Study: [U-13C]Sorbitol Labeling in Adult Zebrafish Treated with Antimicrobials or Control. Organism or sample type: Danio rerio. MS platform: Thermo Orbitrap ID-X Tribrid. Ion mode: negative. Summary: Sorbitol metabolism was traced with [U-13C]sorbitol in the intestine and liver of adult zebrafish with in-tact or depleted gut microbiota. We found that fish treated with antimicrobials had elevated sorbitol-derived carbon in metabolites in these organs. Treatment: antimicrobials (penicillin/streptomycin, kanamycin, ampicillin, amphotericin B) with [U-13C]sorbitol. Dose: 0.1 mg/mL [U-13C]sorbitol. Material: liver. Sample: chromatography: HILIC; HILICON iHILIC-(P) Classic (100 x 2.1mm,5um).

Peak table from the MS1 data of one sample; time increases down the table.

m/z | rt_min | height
121.031 | 2.03 | 1.8e4
136.991 | 2.03 | 1.5e4
169.098 | 2.03 | 1.2e4
128.035 | 2.03 | 1.2e4
207.059 | 2.03 | 9.9e3
174.956 | 2.03 | 8.2e3
201.113 | 2.03 | 7.3e3
211.061 | 2.03 | 6.2e3
135.045 | 2.03 | 6.1e3
143.021 | 2.03 | 5.9e3
85.999 | 2.03 | 5.1e3
304.112 | 2.03 | 4.8e3
96.960 | 2.03 | 4.4e3
334.095 | 2.03 | 4.3e3
185.154 | 2.03 | 4.0e3
213.186 | 2.03 | 3.9e3
118.918 | 2.03 | 3.8e3
172.901 | 2.03 | 3.7e3
239.059 | 2.03 | 3.4e3
364.180 | 2.03 | 3.0e3
141.055 | 2.03 | 3.0e3
144.066 | 2.03 | 2.8e3
153.473 | 2.03 | 2.8e3
205.159 | 2.03 | 2.7e3
234.080 | 2.04 | 1.4e4
531.269 | 2.04 | 1.1e4
121.039 | 2.04 | 7.7e3
116.036 | 2.04 | 6.2e3
185.118 | 2.04 | 5.1e3
341.161 | 2.04 | 3.5e3
337.236 | 2.04 | 3.4e3
245.103 | 2.04 | 3.1e3
151.061 | 2.04 | 2.8e3
221.067 | 2.04 | 2.7e3
516.291 | 2.05 | 7.6e3
774.544 | 2.05 | 4.1e3
272.098 | 2.05 | 3.6e3
193.086 | 2.05 | 3.1e3
208.065 | 2.05 | 3.1e3
160.911 | 2.05 | 2.5e3
